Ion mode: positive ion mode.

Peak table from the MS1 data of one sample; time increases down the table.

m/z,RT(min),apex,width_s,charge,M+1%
220.026,10.37,3.4e3,5,-,-
787.599,10.39,3.7e3,3,1,63
229.142,10.41,6.7e3,9,-,-
217.104,10.41,7.0e3,7,-,-
248.055,10.42,3.0e3,12,-,-
406.263,10.46,2.2e3,12,-,-
279.092,10.47,7.0e3,10,1,18
138.103,10.49,5.4e3,144,-,-
199.188,10.49,2.8e3,24,-,-
164.119,10.49,2.2e3,13,-,-
312.152,10.49,2.1e3,4,-,-
167.153,10.50,2.1e3,3,-,-
370.358,10.50,1.1e4,1,-,-
141.003,10.50,8.0e3,3,-,-
393.215,10.50,7.1e3,3,-,-
312.329,10.50,6.9e3,3,-,-
280.100,10.50,6.3e3,2,-,-
316.932,10.50,4.2e3,2,-,-
111.091,10.51,7.7e3,110,1,10
150.102,10.51,4.7e3,16,-,-
274.273,10.51,3.0e3,4,-,-
230.141,10.51,2.4e3,3,-,-
798.536,10.53,4.2e3,4,-,-
97.076,10.53,4.0e3,81,-,-
724.567,10.54,5.4e3,4,-,-
788.621,10.54,3.7e3,2,-,-
119.126,10.54,3.2e3,6,-,-
794.594,10.55,2.2e3,4,-,-
437.196,10.57,3.9e3,4,-,-
338.340,10.57,2.9e3,6,1,34
185.116,10.58,5.9e3,3,-,-
879.743,10.58,2.3e3,4,1,55
337.105,10.58,2.2e3,3,-,-
121.966,10.58,1.1e4,1,-,-
359.242,10.58,1.0e4,2,-,-
236.073,10.58,8.9e3,3,-,-
100.112,10.58,5.6e3,15,-,-
301.076,10.58,4.8e3,3,-,-
254.141,10.58,4.5e3,2,-,-
218.151,10.58,4.3e3,4,-,-
326.875,10.58,4.2e3,3,1,21
425.214,10.58,3.1e3,2,-,-
149.931,10.58,3.0e3,2,-,-
441.297,10.58,2.8e3,2,-,-
316.931,10.58,2.7e3,2,-,-
175.097,10.58,2.1e3,7,-,-
561.415,10.58,2.1e3,3,-,-
713.445,10.59,9.2e3,2,1,29
217.107,10.59,8.7e3,4,-,-
576.411,10.59,8.7e3,2,-,-
148.088,10.59,6.6e3,3,-,-
620.435,10.59,6.5e3,2,-,-
189.114,10.59,4.4e3,8,-,-
204.125,10.59,2.9e3,3,-,-
191.128,10.59,2.5e3,7,-,-
177.113,10.59,2.2e3,11,-,-
523.856,10.59,7.3e3,8,-,-
854.566,10.59,3.7e3,2,-,-
213.114,10.59,2.9e3,2,-,-
721.475,10.60,1.1e4,1,-,-
896.546,10.60,1.1e4,2,-,-
830.566,10.60,1.0e4,2,-,-
858.591,10.60,8.8e3,1,-,-
784.865,10.60,6.6e3,1,-,-
309.088,10.60,6.4e3,2,-,-
828.551,10.60,6.2e3,2,-,-
861.619,10.60,5.0e3,2,-,-
802.518,10.60,5.0e3,3,-,-
198.940,10.60,1.3e4,2,-,-
385.901,10.60,1.0e4,1,-,-
738.526,10.60,9.0e3,2,-,-
257.939,10.60,7.9e3,3,-,-
805.076,10.60,7.3e3,2,-,-
784.065,10.60,6.9e3,1,-,-
871.548,10.60,5.2e3,2,-,-
894.540,10.60,5.0e3,2,-,-
381.742,10.61,1.3e4,3,2,47
797.622,10.61,1.3e4,2,-,-
689.557,10.61,1.2e4,2,-,-
361.271,10.61,1.1e4,2,-,-
380.266,10.61,1.1e4,2,-,-
764.054,10.61,1.1e4,1,1,62
336.220,10.61,1.1e4,2,-,-
405.787,10.61,1.0e4,1,2,47
750.040,10.61,1.0e4,1,-,-
759.057,10.61,1.0e4,2,-,-
364.262,10.61,1.0e4,2,-,-
339.219,10.61,9.6e3,2,-,-
785.069,10.61,8.5e3,1,1,54
490.811,10.61,8.4e3,2,-,-
383.788,10.61,8.4e3,2,2,57
331.843,10.61,8.0e3,10,-,-
772.059,10.61,7.9e3,2,1,63
385.279,10.61,7.7e3,2,-,-
776.045,10.61,6.9e3,2,-,-
794.072,10.61,6.8e3,1,-,-
346.257,10.61,6.7e3,2,-,-
625.513,10.61,6.5e3,3,1,43
822.638,10.61,6.5e3,2,-,-
820.615,10.61,6.2e3,3,-,-
422.229,10.61,6.2e3,2,2,72
416.778,10.61,5.9e3,2,-,-
788.043,10.61,5.8e3,2,1,60
690.552,10.61,5.6e3,2,-,-
377.740,10.61,5.6e3,3,-,-
520.338,10.61,5.4e3,2,-,-
476.749,10.61,5.2e3,2,-,-
369.741,10.61,5.2e3,2,-,-
798.074,10.61,4.8e3,1,-,-
360.221,10.61,4.7e3,2,-,-
382.749,10.61,4.6e3,2,-,-
216.950,10.61,4.4e3,3,-,-
387.774,10.61,4.3e3,1,-,-
199.951,10.61,4.2e3,2,-,-
229.893,10.61,4.0e3,2,-,-
544.336,10.61,4.0e3,2,-,-
653.547,10.61,3.8e3,2,-,-
651.535,10.61,3.2e3,1,-,-
438.791,10.61,3.0e3,1,-,-
390.765,10.61,1.3e4,2,-,-
702.547,10.61,1.2e4,2,-,-
611.539,10.61,8.2e3,2,-,-
394.749,10.61,7.8e3,3,2,47
476.315,10.61,7.4e3,2,-,-
860.505,10.61,6.8e3,2,1,47
471.722,10.61,6.5e3,3,-,-
360.850,10.61,6.2e3,3,-,-
820.483,10.61,6.0e3,1,-,-
599.500,10.61,4.9e3,3,-,-
801.055,10.61,4.2e3,2,-,-
583.510,10.61,3.8e3,2,-,-
484.284,10.61,3.7e3,1,-,-
537.708,10.61,3.7e3,2,-,-
802.680,10.61,3.5e3,1,-,-
145.980,10.61,2.8e3,2,-,-
674.514,10.61,2.6e3,1,-,-
472.734,10.62,1.3e4,3,2,51
335.167,10.62,1.1e4,3,-,-
337.180,10.62,1.1e4,2,-,-
242.913,10.62,9.8e3,5,-,-
143.981,10.62,9.3e3,3,-,-
299.891,10.62,8.1e3,4,-,-
476.307,10.62,8.1e3,3,-,-
421.227,10.62,8.0e3,2,2,55
289.891,10.62,7.7e3,3,-,-
265.900,10.62,4.9e3,9,-,-
433.296,10.62,4.5e3,2,-,-
434.805,10.62,4.4e3,2,2,83
433.805,10.62,4.3e3,3,-,-
359.165,10.62,4.0e3,2,-,-
269.919,10.62,3.4e3,7,-,-
479.223,10.62,3.3e3,3,-,-
248.900,10.62,1.3e4,18,-,-
406.750,10.62,1.2e4,3,2,60
100.957,10.62,1.2e4,4,-,-
420.763,10.62,1.2e4,2,-,-
408.768,10.62,8.3e3,2,-,-
370.247,10.62,5.8e3,3,2,73
480.720,10.62,5.2e3,3,-,-
472.231,10.62,4.9e3,3,-,-
370.353,10.62,4.4e3,4,-,-
286.892,10.62,3.9e3,5,-,-
419.757,10.62,3.8e3,3,-,-
327.200,10.62,3.3e3,3,-,-
494.238,10.62,3.3e3,2,-,-
300.893,10.62,3.1e3,4,-,-
393.741,10.62,2.7e3,2,-,-
458.726,10.62,2.5e3,3,-,-
467.229,10.62,2.4e3,3,-,-
303.886,10.63,7.9e3,7,-,-
167.985,10.63,7.3e3,3,-,-
951.418,10.63,5.9e3,2,-,-
243.922,10.63,4.6e3,23,-,-
264.873,10.63,4.1e3,3,-,-
306.891,10.63,3.7e3,4,-,-
432.767,10.63,3.1e3,2,-,-
803.495,10.63,2.6e3,2,-,-
482.228,10.63,2.5e3,2,-,-
227.945,10.63,2.4e3,8,-,-
246.864,10.63,9.6e3,4,-,-
225.911,10.63,8.5e3,4,-,-
254.915,10.63,6.4e3,3,-,-
231.898,10.63,5.8e3,3,-,-
969.412,10.63,5.6e3,1,-,-
941.396,10.63,5.3e3,1,-,-
971.419,10.63,5.3e3,1,-,-
466.218,10.63,4.7e3,3,-,-
466.713,10.63,4.4e3,3,-,-
213.887,10.63,3.7e3,2,-,-
189.114,10.63,3.4e3,5,-,-
946.401,10.63,3.3e3,1,-,-
285.892,10.63,3.1e3,3,-,-
197.918,10.63,2.9e3,3,-,-
150.996,10.63,2.9e3,2,-,-
359.818,10.63,2.9e3,3,-,-
467.714,10.63,2.6e3,2,-,-
220.862,10.63,2.4e3,2,-,-
211.957,10.63,2.1e3,2,-,-
261.891,10.64,1.2e4,3,-,-
133.928,10.64,9.9e3,3,-,-
